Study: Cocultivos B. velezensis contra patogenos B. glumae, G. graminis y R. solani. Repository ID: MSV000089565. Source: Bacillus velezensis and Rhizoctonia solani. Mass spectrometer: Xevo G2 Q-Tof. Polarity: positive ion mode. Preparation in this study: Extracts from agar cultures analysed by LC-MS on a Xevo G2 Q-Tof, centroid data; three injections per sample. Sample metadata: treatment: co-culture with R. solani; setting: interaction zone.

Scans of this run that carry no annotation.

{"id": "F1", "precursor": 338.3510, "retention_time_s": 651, "x": [135.122, 121.106, 111.084, 109.104, 107.089, 100.079, 97.104, 97.068, 95.089, 93.073, 83.087, 81.073, 79.057, 69.074], "height": [0.281, 0.292, 0.385, 0.303, 0.457, 0.281, 0.625, 0.413, 0.618, 0.595, 1.000, 0.604, 0.433, 0.497]}

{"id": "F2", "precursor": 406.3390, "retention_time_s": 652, "x": [361.335, 360.326, 334.207, 314.211, 282.184, 264.271, 252.961, 252.154, 248.970, 248.201, 219.175, 188.154, 156.092, 122.078], "height": [0.285, 1.000, 0.066, 0.058, 0.058, 0.060, 0.062, 0.109, 0.060, 0.054, 0.054, 0.135, 0.060, 0.092]}

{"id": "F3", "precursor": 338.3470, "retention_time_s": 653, "x": [135.119, 125.102, 121.106, 109.105, 107.089, 97.104, 97.068, 95.090, 93.074, 91.057, 83.089, 81.073, 79.058, 69.074], "height": [0.259, 0.302, 0.334, 0.321, 0.335, 1.000, 0.489, 0.719, 0.710, 0.401, 0.877, 0.587, 0.776, 0.542]}

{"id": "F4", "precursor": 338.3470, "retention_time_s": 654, "x": [135.120, 121.104, 109.103, 107.088, 100.080, 97.106, 97.068, 95.089, 93.072, 91.056, 83.089, 81.073, 79.058, 69.073], "height": [0.429, 0.531, 0.326, 0.708, 0.413, 0.899, 0.443, 0.618, 0.627, 0.297, 1.000, 0.854, 0.452, 0.753]}

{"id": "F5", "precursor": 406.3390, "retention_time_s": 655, "x": [361.073, 360.325, 307.003, 268.973, 266.976, 264.970, 235.987, 224.961, 184.079, 169.962, 141.984, 125.003, 98.007, 93.074], "height": [0.161, 0.625, 0.345, 0.192, 1.000, 0.186, 0.248, 0.285, 0.313, 0.211, 0.529, 0.248, 0.226, 0.462]}

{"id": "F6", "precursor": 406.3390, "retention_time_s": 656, "x": [365.096, 364.103, 320.012, 307.001, 304.013, 266.975, 248.964, 235.004, 224.963, 209.995, 165.977, 142.971, 141.981, 103.061], "height": [0.283, 0.513, 0.990, 0.341, 0.209, 0.501, 0.655, 0.207, 0.376, 0.325, 0.272, 0.246, 1.000, 0.302]}

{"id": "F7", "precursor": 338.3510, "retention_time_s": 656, "x": [135.121, 121.105, 111.086, 109.105, 107.087, 100.079, 97.105, 97.068, 95.089, 93.074, 83.089, 81.072, 79.057, 69.073], "height": [0.232, 0.297, 0.246, 0.246, 0.573, 0.297, 0.790, 0.374, 1.000, 0.635, 0.694, 0.460, 0.373, 0.505]}

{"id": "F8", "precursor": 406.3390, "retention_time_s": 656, "x": [365.098, 364.103, 360.330, 321.004, 320.010, 306.997, 301.997, 266.976, 248.971, 247.141, 224.963, 223.006, 183.997, 141.979], "height": [0.345, 0.609, 0.604, 0.288, 0.652, 0.302, 0.315, 0.876, 0.283, 0.302, 0.671, 0.299, 0.534, 1.000]}

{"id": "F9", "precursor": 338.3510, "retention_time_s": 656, "x": [135.121, 121.106, 109.105, 107.090, 100.078, 97.104, 97.069, 95.090, 93.074, 91.058, 83.089, 81.074, 79.058, 69.073], "height": [0.279, 0.493, 0.495, 0.633, 0.370, 0.933, 0.338, 1.000, 0.930, 0.417, 0.925, 0.495, 0.610, 0.611]}

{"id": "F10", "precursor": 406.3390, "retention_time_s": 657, "x": [372.124, 365.111, 364.100, 360.335, 319.999, 306.996, 277.994, 266.977, 248.971, 224.966, 183.990, 165.979, 160.031, 141.983], "height": [0.535, 0.371, 0.939, 0.830, 0.487, 0.700, 0.266, 0.320, 0.657, 0.856, 0.415, 0.323, 0.320, 1.000]}

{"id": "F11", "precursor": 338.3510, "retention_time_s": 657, "x": [135.122, 121.105, 111.082, 107.089, 100.080, 97.104, 97.068, 95.088, 93.073, 91.058, 83.089, 81.074, 79.057, 69.074], "height": [0.271, 0.357, 0.253, 0.483, 0.306, 1.000, 0.332, 0.687, 0.658, 0.292, 0.981, 0.706, 0.416, 0.417]}

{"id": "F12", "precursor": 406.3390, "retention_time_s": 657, "x": [388.103, 364.113, 360.335, 323.013, 321.005, 320.006, 306.996, 266.980, 265.988, 224.967, 183.994, 183.983, 182.984, 141.983], "height": [0.573, 0.422, 0.505, 0.376, 0.325, 0.390, 0.922, 1.000, 0.325, 0.414, 0.285, 0.616, 0.274, 0.944]}

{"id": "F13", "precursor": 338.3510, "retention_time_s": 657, "x": [135.120, 121.104, 111.086, 109.104, 107.089, 100.081, 97.104, 97.070, 95.090, 93.073, 83.089, 81.073, 79.058, 69.074], "height": [0.228, 0.455, 0.355, 0.303, 0.667, 0.333, 0.723, 0.397, 0.719, 1.000, 0.710, 0.596, 0.420, 0.552]}

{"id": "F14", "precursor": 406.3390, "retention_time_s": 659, "x": [364.100, 360.335, 320.023, 320.007, 306.999, 277.994, 267.983, 266.976, 248.965, 235.009, 224.969, 183.995, 142.980, 141.981], "height": [0.396, 0.426, 0.243, 0.640, 0.548, 0.279, 0.196, 1.000, 0.372, 0.447, 0.556, 0.271, 0.307, 0.947]}

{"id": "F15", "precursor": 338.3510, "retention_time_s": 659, "x": [135.125, 121.105, 111.085, 109.106, 107.089, 100.080, 97.105, 97.068, 95.089, 93.074, 83.089, 81.074, 79.056, 69.073], "height": [0.273, 0.489, 0.225, 0.323, 0.667, 0.464, 0.705, 0.459, 0.837, 0.948, 1.000, 0.682, 0.553, 0.539]}

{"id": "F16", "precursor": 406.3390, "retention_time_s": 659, "x": [365.107, 364.104, 360.329, 320.007, 306.998, 267.982, 266.979, 264.984, 248.966, 224.966, 183.991, 165.986, 141.983, 122.014], "height": [0.205, 0.720, 0.311, 0.233, 0.643, 0.303, 1.000, 0.151, 0.328, 0.345, 0.164, 0.251, 0.896, 0.172]}

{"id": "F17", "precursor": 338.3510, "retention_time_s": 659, "x": [121.104, 111.085, 109.107, 107.090, 100.079, 97.106, 97.067, 95.090, 93.072, 83.089, 81.073, 79.059, 77.044, 69.073], "height": [0.435, 0.459, 0.344, 0.966, 0.371, 1.000, 0.448, 0.839, 0.929, 0.872, 0.626, 0.788, 0.342, 0.727]}

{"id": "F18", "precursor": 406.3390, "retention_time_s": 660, "x": [388.104, 366.099, 365.109, 364.108, 360.327, 320.003, 306.997, 291.003, 266.979, 235.012, 224.970, 183.991, 182.987, 141.983], "height": [0.383, 0.213, 0.333, 0.609, 0.211, 0.358, 0.355, 0.251, 0.842, 0.251, 0.364, 0.235, 0.251, 1.000]}

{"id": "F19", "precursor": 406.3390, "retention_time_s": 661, "x": [365.115, 364.107, 360.337, 320.005, 306.997, 268.971, 266.978, 264.987, 224.965, 223.007, 183.992, 182.988, 165.984, 141.983], "height": [0.150, 0.414, 0.157, 0.300, 0.302, 0.149, 0.803, 0.176, 0.397, 0.153, 0.261, 0.134, 0.288, 1.000]}

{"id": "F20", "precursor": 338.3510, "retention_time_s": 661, "x": [135.122, 121.105, 111.086, 107.090, 97.104, 97.069, 95.090, 93.073, 91.058, 83.090, 83.053, 81.075, 79.057, 69.075], "height": [0.356, 0.378, 0.333, 0.621, 1.000, 0.604, 0.847, 0.640, 0.533, 0.958, 0.275, 0.729, 0.573, 0.324]}

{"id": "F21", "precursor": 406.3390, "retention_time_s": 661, "x": [388.111, 365.106, 364.103, 320.005, 306.995, 266.979, 248.968, 224.968, 223.006, 183.994, 180.993, 165.982, 141.981, 98.010], "height": [0.256, 0.210, 0.458, 0.265, 0.442, 0.514, 0.393, 0.461, 0.198, 0.283, 0.266, 0.441, 1.000, 0.412]}

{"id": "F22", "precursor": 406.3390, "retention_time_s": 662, "x": [388.106, 365.107, 364.106, 320.008, 306.999, 267.981, 266.979, 248.968, 235.003, 224.969, 192.996, 183.994, 165.984, 141.983], "height": [0.180, 0.268, 0.661, 0.659, 0.339, 0.188, 0.828, 0.487, 0.186, 0.456, 0.160, 0.393, 0.297, 1.000]}

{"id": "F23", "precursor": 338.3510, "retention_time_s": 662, "x": [121.104, 114.094, 111.084, 109.106, 107.088, 100.078, 97.104, 97.066, 95.089, 93.074, 83.089, 81.074, 79.059, 69.073], "height": [0.417, 0.432, 0.673, 0.354, 0.719, 0.347, 1.000, 0.383, 0.837, 0.963, 0.736, 0.666, 0.896, 0.517]}

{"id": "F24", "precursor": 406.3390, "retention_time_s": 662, "x": [389.109, 388.109, 365.109, 364.110, 320.008, 307.002, 266.983, 248.964, 224.968, 183.997, 165.983, 142.983, 141.982, 98.009], "height": [0.200, 0.176, 0.231, 0.720, 0.442, 0.352, 0.521, 0.506, 0.817, 0.383, 0.395, 0.179, 1.000, 0.245]}

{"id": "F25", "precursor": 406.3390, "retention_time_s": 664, "x": [390.072, 320.001, 306.999, 268.981, 266.983, 248.966, 165.978, 143.090, 141.981, 125.062, 122.007, 109.107, 93.074, 83.054], "height": [0.307, 0.328, 0.774, 0.265, 0.926, 0.610, 0.366, 0.348, 1.000, 0.268, 0.251, 0.230, 0.202, 0.216]}

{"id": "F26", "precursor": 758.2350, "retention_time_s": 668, "x": [415.045, 355.076, 342.024, 341.026, 326.975, 283.055, 282.058, 281.058, 267.005, 221.091, 207.038, 149.050, 147.070, 73.050], "height": [0.057, 0.054, 0.088, 0.468, 0.171, 0.098, 0.172, 1.000, 0.079, 0.258, 0.114, 0.182, 0.276, 0.065]}

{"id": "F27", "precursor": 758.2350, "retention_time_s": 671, "x": [415.045, 355.076, 342.027, 341.025, 326.974, 283.056, 282.057, 281.058, 267.006, 265.024, 221.091, 207.037, 149.049, 147.071], "height": [0.097, 0.059, 0.104, 0.422, 0.248, 0.091, 0.157, 1.000, 0.114, 0.060, 0.260, 0.126, 0.173, 0.257]}

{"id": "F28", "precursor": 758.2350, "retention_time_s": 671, "x": [415.045, 355.076, 342.026, 341.025, 326.973, 299.069, 283.054, 282.059, 281.058, 267.006, 221.090, 207.039, 149.049, 147.070], "height": [0.079, 0.058, 0.122, 0.389, 0.194, 0.057, 0.064, 0.189, 1.000, 0.073, 0.235, 0.122, 0.187, 0.314]}

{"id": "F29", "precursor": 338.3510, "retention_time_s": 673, "x": [265.026, 135.119, 114.125, 109.105, 107.091, 97.105, 97.069, 95.089, 93.074, 86.065, 83.089, 81.073, 79.058, 69.072], "height": [0.326, 0.328, 0.421, 0.321, 0.885, 0.713, 0.326, 0.977, 0.524, 0.310, 0.830, 1.000, 0.654, 0.505]}

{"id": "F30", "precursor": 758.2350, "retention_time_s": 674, "x": [415.047, 355.078, 342.027, 341.027, 326.972, 324.995, 282.059, 281.058, 267.006, 221.091, 207.038, 149.049, 147.070, 73.050], "height": [0.077, 0.067, 0.068, 0.431, 0.185, 0.063, 0.141, 1.000, 0.092, 0.241, 0.138, 0.173, 0.260, 0.071]}

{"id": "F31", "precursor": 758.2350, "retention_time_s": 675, "x": [415.044, 355.076, 342.024, 341.026, 326.974, 324.993, 299.068, 282.058, 281.058, 267.006, 221.090, 207.038, 149.049, 147.070], "height": [0.068, 0.060, 0.090, 0.478, 0.217, 0.075, 0.057, 0.149, 1.000, 0.100, 0.244, 0.144, 0.182, 0.307]}

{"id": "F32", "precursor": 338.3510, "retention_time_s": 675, "x": [149.133, 135.119, 111.086, 100.080, 97.104, 97.069, 95.088, 93.073, 91.059, 86.065, 83.089, 81.073, 79.058, 69.072], "height": [0.313, 0.264, 0.321, 0.264, 0.427, 0.356, 1.000, 0.843, 0.498, 0.297, 0.689, 0.632, 0.323, 0.537]}

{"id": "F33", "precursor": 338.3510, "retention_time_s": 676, "x": [122.107, 121.107, 114.096, 109.105, 107.090, 100.079, 97.106, 97.070, 95.087, 93.072, 85.105, 83.089, 81.075, 69.072], "height": [0.225, 0.403, 0.245, 0.390, 0.398, 0.219, 0.693, 0.554, 0.905, 1.000, 0.225, 0.815, 0.721, 0.381]}

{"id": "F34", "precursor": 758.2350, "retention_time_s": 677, "x": [415.043, 355.076, 342.025, 341.026, 326.974, 283.056, 282.058, 281.058, 267.005, 221.089, 207.038, 149.049, 147.069, 73.049], "height": [0.098, 0.066, 0.074, 0.464, 0.170, 0.055, 0.174, 1.000, 0.099, 0.277, 0.133, 0.183, 0.281, 0.059]}

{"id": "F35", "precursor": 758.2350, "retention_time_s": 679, "x": [415.045, 355.078, 342.027, 341.026, 326.973, 283.055, 282.058, 281.058, 267.006, 221.090, 207.038, 149.050, 147.071, 73.050], "height": [0.065, 0.050, 0.094, 0.464, 0.206, 0.058, 0.163, 1.000, 0.097, 0.257, 0.114, 0.167, 0.287, 0.063]}

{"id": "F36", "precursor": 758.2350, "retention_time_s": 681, "x": [415.044, 355.077, 342.027, 341.026, 326.974, 324.994, 282.059, 281.058, 267.007, 221.090, 207.039, 149.050, 147.070, 73.050], "height": [0.070, 0.068, 0.083, 0.444, 0.188, 0.055, 0.185, 1.000, 0.104, 0.232, 0.132, 0.179, 0.286, 0.061]}

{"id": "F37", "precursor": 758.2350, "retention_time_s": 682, "x": [415.048, 355.078, 342.027, 341.025, 326.974, 283.055, 282.058, 281.058, 267.004, 221.090, 207.038, 149.049, 147.070, 73.050], "height": [0.091, 0.086, 0.096, 0.465, 0.191, 0.074, 0.168, 1.000, 0.097, 0.306, 0.134, 0.199, 0.297, 0.066]}

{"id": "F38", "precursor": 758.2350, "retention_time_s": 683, "x": [415.046, 355.079, 342.025, 341.026, 326.974, 324.992, 283.055, 282.059, 281.058, 267.005, 221.091, 207.038, 149.050, 147.070], "height": [0.071, 0.058, 0.094, 0.489, 0.194, 0.057, 0.068, 0.184, 1.000, 0.093, 0.277, 0.128, 0.195, 0.272]}

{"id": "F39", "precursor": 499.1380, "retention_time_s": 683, "x": [499.132, 458.018, 457.321, 457.029, 456.023, 411.955, 402.117, 383.059, 372.310, 370.919, 356.027, 330.899, 248.909, 141.991], "height": [0.385, 0.296, 0.116, 0.284, 1.000, 0.111, 0.166, 0.106, 0.139, 0.164, 0.107, 0.148, 0.164, 0.134]}

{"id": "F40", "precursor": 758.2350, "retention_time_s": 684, "x": [415.044, 355.078, 342.025, 341.025, 326.973, 283.056, 282.058, 281.058, 267.006, 221.090, 207.037, 149.050, 147.070, 73.051], "height": [0.081, 0.069, 0.117, 0.490, 0.239, 0.054, 0.192, 1.000, 0.096, 0.254, 0.141, 0.181, 0.328, 0.060]}

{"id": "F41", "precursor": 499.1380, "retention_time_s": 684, "x": [458.046, 457.048, 457.018, 456.021, 400.125, 370.919, 330.892, 329.897, 298.918, 289.895, 271.935, 245.929, 234.126, 172.122], "height": [0.071, 0.094, 0.300, 1.000, 0.235, 0.283, 0.075, 0.059, 0.086, 0.055, 0.073, 0.086, 0.083, 0.054]}

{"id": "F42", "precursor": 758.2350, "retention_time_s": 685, "x": [415.046, 355.078, 342.026, 341.026, 326.975, 283.056, 282.058, 281.058, 267.005, 221.090, 207.037, 149.049, 147.070, 73.050], "height": [0.077, 0.075, 0.109, 0.467, 0.191, 0.055, 0.157, 1.000, 0.106, 0.257, 0.137, 0.184, 0.288, 0.052]}

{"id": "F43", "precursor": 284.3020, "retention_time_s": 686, "x": [284.301, 144.140, 131.128, 130.127, 117.113, 116.111, 114.096, 102.094, 100.080, 95.090, 88.078, 87.072, 72.048, 71.090], "height": [1.000, 0.016, 0.008, 0.044, 0.015, 0.136, 0.010, 0.078, 0.041, 0.011, 0.005, 0.011, 0.074, 0.007]}

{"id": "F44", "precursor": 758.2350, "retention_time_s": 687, "x": [415.044, 355.079, 342.026, 341.026, 326.974, 283.056, 282.058, 281.058, 267.007, 221.091, 207.037, 149.049, 147.070, 73.050], "height": [0.062, 0.063, 0.117, 0.443, 0.204, 0.065, 0.182, 1.000, 0.103, 0.260, 0.134, 0.190, 0.287, 0.061]}

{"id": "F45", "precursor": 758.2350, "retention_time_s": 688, "x": [415.047, 355.078, 342.026, 341.026, 326.974, 324.992, 283.056, 282.058, 281.058, 267.006, 221.090, 207.038, 149.050, 147.070], "height": [0.091, 0.076, 0.096, 0.471, 0.241, 0.053, 0.059, 0.189, 1.000, 0.111, 0.290, 0.135, 0.202, 0.326]}

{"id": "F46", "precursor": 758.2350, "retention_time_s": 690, "x": [415.045, 355.078, 342.025, 341.025, 326.974, 283.055, 282.059, 281.058, 267.006, 221.090, 207.039, 149.050, 147.070, 73.050], "height": [0.085, 0.071, 0.097, 0.501, 0.224, 0.066, 0.180, 1.000, 0.092, 0.293, 0.128, 0.197, 0.319, 0.067]}

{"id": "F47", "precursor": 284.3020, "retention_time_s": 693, "x": [284.303, 221.045, 156.969, 130.125, 116.110, 106.089, 102.096, 100.078, 88.080, 85.103, 81.072, 79.052, 72.048, 70.067], "height": [1.000, 0.037, 0.030, 0.037, 0.228, 0.030, 0.120, 0.046, 0.080, 0.022, 0.034, 0.041, 0.118, 0.048]}

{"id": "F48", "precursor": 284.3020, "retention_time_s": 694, "x": [284.303, 270.955, 216.128, 179.098, 130.128, 119.096, 116.113, 106.093, 102.097, 100.079, 88.079, 72.049, 71.091, 70.066], "height": [1.000, 0.030, 0.023, 0.027, 0.030, 0.026, 0.113, 0.052, 0.125, 0.044, 0.085, 0.162, 0.027, 0.044]}

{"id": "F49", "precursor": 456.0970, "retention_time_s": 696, "x": [456.097, 332.060, 252.042, 209.142, 173.102, 145.105, 133.107, 129.078, 124.092, 119.093, 117.073, 105.073, 95.086, 91.057], "height": [1.000, 0.068, 0.064, 0.163, 0.076, 0.082, 0.063, 0.060, 0.063, 0.105, 0.067, 0.061, 0.088, 0.146]}

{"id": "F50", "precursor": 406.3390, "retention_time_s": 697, "x": [375.092, 374.087, 342.142, 321.012, 320.005, 306.994, 291.000, 278.999, 250.957, 249.022, 248.964, 193.089, 165.978, 122.010], "height": [0.188, 1.000, 0.096, 0.113, 0.217, 0.101, 0.327, 0.088, 0.089, 0.114, 0.124, 0.154, 0.144, 0.125]}

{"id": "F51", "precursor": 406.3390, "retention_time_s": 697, "x": [375.090, 374.090, 321.014, 304.009, 292.996, 292.008, 290.997, 288.984, 264.984, 249.023, 220.011, 219.010, 184.078, 166.986], "height": [0.273, 1.000, 0.176, 0.218, 0.144, 0.320, 0.602, 0.326, 0.206, 0.207, 0.175, 0.232, 0.231, 0.218]}

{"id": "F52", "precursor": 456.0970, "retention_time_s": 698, "x": [456.092, 423.164, 357.152, 241.238, 209.136, 197.100, 184.122, 157.105, 145.105, 144.149, 143.092, 142.088, 117.070, 91.057], "height": [1.000, 0.048, 0.066, 0.047, 0.075, 0.060, 0.049, 0.084, 0.079, 0.059, 0.111, 0.044, 0.044, 0.128]}

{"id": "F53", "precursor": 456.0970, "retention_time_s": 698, "x": [456.097, 385.278, 253.053, 191.107, 175.073, 171.125, 169.105, 167.090, 157.104, 131.087, 120.078, 95.085, 81.072, 79.057], "height": [1.000, 0.071, 0.074, 0.062, 0.064, 0.069, 0.067, 0.059, 0.089, 0.064, 0.132, 0.062, 0.072, 0.067]}

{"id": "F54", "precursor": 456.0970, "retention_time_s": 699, "x": [456.094, 421.200, 324.053, 288.139, 213.177, 211.138, 186.970, 150.135, 129.080, 119.092, 116.058, 105.069, 93.037, 91.059], "height": [1.000, 0.062, 0.103, 0.061, 0.103, 0.066, 0.080, 0.067, 0.062, 0.085, 0.059, 0.066, 0.065, 0.103]}

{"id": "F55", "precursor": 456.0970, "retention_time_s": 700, "x": [456.094, 323.257, 189.098, 177.092, 173.096, 171.121, 162.146, 158.111, 150.048, 135.041, 130.080, 128.073, 121.105, 95.088], "height": [1.000, 0.066, 0.148, 0.076, 0.064, 0.087, 0.099, 0.108, 0.061, 0.062, 0.128, 0.081, 0.087, 0.073]}

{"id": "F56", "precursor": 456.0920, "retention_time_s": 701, "x": [456.098, 370.986, 259.153, 225.129, 204.092, 167.097, 137.094, 129.073, 128.147, 121.104, 116.065, 97.105, 91.057, 79.052], "height": [1.000, 0.060, 0.072, 0.052, 0.054, 0.060, 0.055, 0.077, 0.065, 0.072, 0.103, 0.051, 0.094, 0.161]}

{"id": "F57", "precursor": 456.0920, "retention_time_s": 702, "x": [456.094, 340.126, 298.330, 207.117, 179.092, 129.094, 129.074, 115.061, 105.077, 95.091, 91.056, 81.076, 79.061, 67.087], "height": [1.000, 0.044, 0.040, 0.050, 0.069, 0.086, 0.080, 0.055, 0.041, 0.048, 0.044, 0.048, 0.065, 0.047]}

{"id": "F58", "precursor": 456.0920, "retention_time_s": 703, "x": [456.089, 326.967, 194.081, 191.112, 169.109, 141.076, 133.102, 131.089, 129.073, 128.064, 119.090, 115.060, 109.106, 91.054], "height": [1.000, 0.082, 0.058, 0.046, 0.070, 0.048, 0.078, 0.070, 0.047, 0.050, 0.047, 0.053, 0.056, 0.047]}

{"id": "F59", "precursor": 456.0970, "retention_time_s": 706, "x": [456.093, 414.300, 414.086, 267.046, 243.130, 226.952, 225.111, 215.105, 173.058, 161.130, 143.094, 131.089, 131.080, 91.057], "height": [1.000, 0.028, 0.042, 0.030, 0.027, 0.053, 0.029, 0.039, 0.030, 0.028, 0.033, 0.075, 0.031, 0.083]}

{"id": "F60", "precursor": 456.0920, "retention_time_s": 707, "x": [456.090, 385.022, 339.281, 223.146, 202.903, 166.081, 159.120, 156.102, 129.076, 107.087, 105.072, 95.091, 93.075, 91.057], "height": [1.000, 0.059, 0.042, 0.064, 0.058, 0.056, 0.043, 0.073, 0.065, 0.044, 0.066, 0.066, 0.053, 0.047]}

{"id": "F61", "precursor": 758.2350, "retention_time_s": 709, "x": [415.044, 355.076, 342.024, 341.024, 326.973, 324.993, 283.054, 282.057, 281.057, 267.005, 221.089, 207.037, 149.049, 147.070], "height": [0.105, 0.091, 0.139, 0.536, 0.295, 0.064, 0.089, 0.220, 1.000, 0.142, 0.328, 0.171, 0.161, 0.344]}

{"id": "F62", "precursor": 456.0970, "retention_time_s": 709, "x": [456.093, 375.210, 283.288, 239.054, 232.125, 199.146, 176.078, 166.082, 157.106, 155.089, 145.103, 135.085, 131.092, 119.091], "height": [1.000, 0.052, 0.055, 0.049, 0.059, 0.079, 0.038, 0.039, 0.046, 0.036, 0.069, 0.040, 0.047, 0.037]}

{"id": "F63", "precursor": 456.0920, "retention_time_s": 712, "x": [456.095, 439.367, 416.071, 384.935, 372.065, 270.279, 191.113, 160.098, 157.071, 155.065, 153.068, 145.075, 130.051, 81.074], "height": [1.000, 0.040, 0.041, 0.065, 0.039, 0.067, 0.052, 0.037, 0.056, 0.041, 0.037, 0.051, 0.045, 0.048]}

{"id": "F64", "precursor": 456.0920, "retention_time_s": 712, "x": [456.096, 395.909, 393.327, 375.211, 341.981, 241.255, 177.135, 169.093, 135.084, 125.099, 109.113, 95.086, 91.058, 67.058], "height": [1.000, 0.031, 0.070, 0.059, 0.043, 0.033, 0.044, 0.042, 0.066, 0.038, 0.028, 0.077, 0.040, 0.030]}

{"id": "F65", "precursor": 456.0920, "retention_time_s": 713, "x": [456.092, 414.314, 268.083, 229.170, 195.015, 191.112, 179.097, 172.124, 156.093, 151.860, 131.090, 119.091, 117.073, 91.058], "height": [1.000, 0.028, 0.034, 0.035, 0.031, 0.066, 0.033, 0.041, 0.037, 0.035, 0.036, 0.040, 0.058, 0.026]}

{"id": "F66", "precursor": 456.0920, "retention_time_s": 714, "x": [456.096, 372.959, 287.137, 283.173, 245.160, 221.105, 216.938, 211.101, 191.105, 176.088, 157.106, 155.097, 98.095, 83.055], "height": [1.000, 0.029, 0.032, 0.036, 0.033, 0.049, 0.030, 0.039, 0.107, 0.035, 0.030, 0.029, 0.030, 0.033]}

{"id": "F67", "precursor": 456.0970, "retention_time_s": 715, "x": [456.095, 421.294, 398.840, 385.269, 329.261, 329.176, 207.087, 171.124, 169.102, 155.080, 149.017, 91.057, 83.057, 73.050], "height": [1.000, 0.039, 0.040, 0.095, 0.037, 0.045, 0.041, 0.049, 0.061, 0.066, 0.045, 0.069, 0.036, 0.058]}

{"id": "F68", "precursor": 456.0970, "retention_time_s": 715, "x": [456.096, 331.914, 229.176, 220.129, 183.119, 176.087, 169.104, 167.090, 143.089, 141.083, 122.060, 120.090, 81.071, 77.003], "height": [1.000, 0.034, 0.035, 0.117, 0.047, 0.037, 0.050, 0.044, 0.038, 0.044, 0.090, 0.055, 0.044, 0.034]}

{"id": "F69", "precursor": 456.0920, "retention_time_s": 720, "x": [456.090, 410.231, 341.122, 293.281, 235.160, 191.108, 181.104, 171.086, 143.085, 142.083, 118.050, 115.060, 107.085, 81.074], "height": [1.000, 0.050, 0.059, 0.067, 0.088, 0.076, 0.033, 0.036, 0.050, 0.037, 0.040, 0.039, 0.162, 0.036]}

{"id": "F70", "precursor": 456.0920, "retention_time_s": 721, "x": [456.094, 400.012, 323.251, 227.120, 193.989, 185.157, 176.111, 174.106, 158.108, 141.072, 129.072, 118.053, 116.061, 95.089], "height": [1.000, 0.070, 0.049, 0.050, 0.085, 0.055, 0.039, 0.072, 0.053, 0.113, 0.071, 0.046, 0.070, 0.046]}

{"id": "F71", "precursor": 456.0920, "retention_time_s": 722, "x": [456.096, 326.960, 191.185, 191.109, 174.110, 171.111, 142.085, 135.100, 131.089, 129.074, 118.053, 114.053, 109.103, 77.043], "height": [1.000, 0.061, 0.070, 0.115, 0.094, 0.057, 0.084, 0.081, 0.070, 0.058, 0.065, 0.057, 0.062, 0.055]}

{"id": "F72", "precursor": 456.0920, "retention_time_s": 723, "x": [456.094, 373.163, 354.328, 287.160, 261.097, 143.089, 138.069, 131.094, 118.055, 105.077, 93.072, 90.066, 86.030, 79.057], "height": [1.000, 0.055, 0.037, 0.065, 0.043, 0.084, 0.037, 0.099, 0.077, 0.037, 0.097, 0.037, 0.047, 0.039]}

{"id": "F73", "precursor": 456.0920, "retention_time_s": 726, "x": [456.092, 438.073, 310.324, 191.112, 173.107, 172.129, 167.086, 147.084, 135.084, 133.105, 128.067, 107.088, 107.067, 103.955], "height": [1.000, 0.050, 0.060, 0.064, 0.059, 0.059, 0.049, 0.055, 0.068, 0.047, 0.074, 0.098, 0.052, 0.049]}

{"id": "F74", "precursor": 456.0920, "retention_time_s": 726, "x": [326.978, 209.158, 206.107, 191.113, 175.112, 161.104, 131.087, 129.073, 128.071, 109.109, 105.072, 97.021, 95.089, 91.058], "height": [0.630, 0.315, 0.409, 0.425, 0.630, 0.740, 0.457, 1.000, 0.417, 0.339, 0.835, 0.480, 0.402, 0.528]}

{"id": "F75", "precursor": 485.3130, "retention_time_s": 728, "x": [485.306, 442.327, 441.327, 410.252, 376.063, 342.209, 237.090, 211.211, 202.064, 188.100, 177.119, 173.103, 155.098, 107.092], "height": [1.000, 0.162, 0.432, 0.042, 0.048, 0.044, 0.079, 0.039, 0.044, 0.052, 0.242, 0.058, 0.070, 0.058]}

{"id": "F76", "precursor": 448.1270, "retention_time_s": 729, "x": [408.113, 407.119, 406.116, 390.086, 388.103, 364.104, 320.006, 306.994, 305.989, 292.980, 266.978, 248.967, 224.967, 141.983], "height": [0.128, 0.211, 1.000, 0.143, 0.107, 0.119, 0.049, 0.058, 0.060, 0.071, 0.078, 0.039, 0.047, 0.073]}

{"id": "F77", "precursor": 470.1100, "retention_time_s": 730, "x": [470.111, 425.151, 345.103, 229.199, 172.123, 165.099, 149.098, 116.056, 105.036, 100.117, 97.108, 95.095, 95.052, 83.089], "height": [1.000, 0.059, 0.048, 0.035, 0.174, 0.074, 0.076, 0.204, 0.055, 0.040, 0.056, 0.033, 0.040, 0.034]}

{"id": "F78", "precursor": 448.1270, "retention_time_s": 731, "x": [408.113, 407.118, 406.116, 390.087, 388.103, 364.104, 320.005, 306.996, 305.990, 292.982, 266.977, 248.966, 224.965, 141.981], "height": [0.125, 0.228, 1.000, 0.135, 0.085, 0.122, 0.043, 0.048, 0.047, 0.079, 0.098, 0.035, 0.043, 0.094]}

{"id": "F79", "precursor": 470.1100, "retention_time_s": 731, "x": [470.111, 429.289, 319.850, 230.253, 206.118, 172.122, 172.098, 165.098, 129.075, 123.048, 118.054, 116.057, 97.104, 81.074], "height": [1.000, 0.036, 0.030, 0.037, 0.034, 0.210, 0.036, 0.130, 0.034, 0.038, 0.029, 0.123, 0.037, 0.047]}

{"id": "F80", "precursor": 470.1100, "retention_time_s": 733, "x": [470.107, 399.317, 362.245, 172.122, 168.886, 165.097, 129.076, 123.084, 123.052, 116.057, 95.095, 69.066, 67.059, 57.068], "height": [1.000, 0.033, 0.049, 0.174, 0.048, 0.076, 0.043, 0.034, 0.040, 0.129, 0.031, 0.057, 0.035, 0.041]}

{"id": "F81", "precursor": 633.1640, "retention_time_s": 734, "x": [633.162, 590.379, 561.360, 528.410, 391.075, 385.181, 273.960, 264.267, 211.043, 133.102, 107.091], "height": [1.000, 0.005, 0.010, 0.006, 0.006, 0.008, 0.011, 0.007, 0.006, 0.006, 0.008]}

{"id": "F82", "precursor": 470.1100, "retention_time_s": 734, "x": [470.112, 428.098, 400.307, 326.972, 205.137, 178.141, 172.117, 165.096, 131.086, 116.056, 109.104, 95.096, 93.068, 87.049], "height": [1.000, 0.054, 0.166, 0.045, 0.030, 0.035, 0.133, 0.048, 0.040, 0.214, 0.031, 0.044, 0.029, 0.048]}

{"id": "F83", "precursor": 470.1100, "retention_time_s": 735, "x": [470.110, 431.343, 428.094, 400.001, 342.684, 205.126, 177.182, 177.045, 172.122, 165.095, 117.059, 116.058, 111.048, 109.104], "height": [1.000, 0.036, 0.074, 0.034, 0.023, 0.055, 0.023, 0.023, 0.172, 0.153, 0.034, 0.044, 0.027, 0.051]}

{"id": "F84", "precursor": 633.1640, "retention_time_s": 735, "x": [633.161, 586.629, 562.362, 515.354, 475.343, 447.405, 407.145, 391.244, 308.124, 284.067, 225.077, 110.062, 95.087, 81.072], "height": [1.000, 0.012, 0.010, 0.008, 0.013, 0.008, 0.009, 0.010, 0.010, 0.013, 0.011, 0.012, 0.011, 0.013]}

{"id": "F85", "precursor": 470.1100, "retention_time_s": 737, "x": [470.110, 352.319, 337.131, 326.968, 300.099, 250.128, 205.127, 179.089, 172.117, 149.099, 128.149, 116.056, 109.106, 91.056], "height": [1.000, 0.025, 0.021, 0.094, 0.030, 0.022, 0.031, 0.032, 0.074, 0.021, 0.024, 0.069, 0.037, 0.022]}

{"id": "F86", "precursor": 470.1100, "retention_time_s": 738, "x": [470.110, 366.410, 366.378, 259.145, 205.132, 172.122, 172.110, 165.099, 150.061, 143.167, 122.109, 116.058, 107.052, 81.068], "height": [1.000, 0.026, 0.018, 0.017, 0.029, 0.062, 0.085, 0.018, 0.020, 0.023, 0.017, 0.124, 0.016, 0.022]}

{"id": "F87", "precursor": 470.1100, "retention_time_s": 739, "x": [470.111, 399.322, 341.986, 326.981, 187.153, 173.124, 172.121, 167.002, 156.094, 147.125, 135.086, 111.047, 95.087, 83.054], "height": [1.000, 0.050, 0.032, 0.018, 0.023, 0.051, 0.085, 0.022, 0.038, 0.023, 0.024, 0.021, 0.056, 0.042]}

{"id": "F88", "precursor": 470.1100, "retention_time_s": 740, "x": [470.111, 376.058, 326.965, 321.164, 284.246, 258.785, 255.217, 238.152, 217.046, 172.122, 165.109, 117.063, 116.056, 107.089], "height": [1.000, 0.038, 0.030, 0.031, 0.022, 0.020, 0.022, 0.020, 0.027, 0.082, 0.050, 0.019, 0.063, 0.019]}

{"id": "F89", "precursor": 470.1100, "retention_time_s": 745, "x": [470.111, 453.114, 426.224, 361.221, 326.971, 325.228, 284.179, 264.983, 173.128, 172.136, 172.120, 116.056, 97.107, 95.088], "height": [1.000, 0.014, 0.019, 0.017, 0.020, 0.016, 0.014, 0.014, 0.019, 0.018, 0.062, 0.027, 0.016, 0.017]}

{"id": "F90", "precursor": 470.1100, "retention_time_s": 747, "x": [470.112, 350.006, 339.260, 326.976, 320.093, 313.790, 205.133, 149.137, 135.122, 116.058, 95.089, 93.074, 88.079, 74.064], "height": [1.000, 0.014, 0.015, 0.019, 0.015, 0.022, 0.019, 0.015, 0.026, 0.020, 0.016, 0.021, 0.014, 0.020]}

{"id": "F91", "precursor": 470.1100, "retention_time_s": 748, "x": [470.108, 461.262, 399.318, 380.326, 330.212, 172.123, 172.033, 139.082, 129.055, 128.143, 125.006, 116.054, 109.103, 81.074], "height": [1.000, 0.013, 0.013, 0.011, 0.010, 0.017, 0.009, 0.009, 0.009, 0.011, 0.037, 0.038, 0.011, 0.014]}
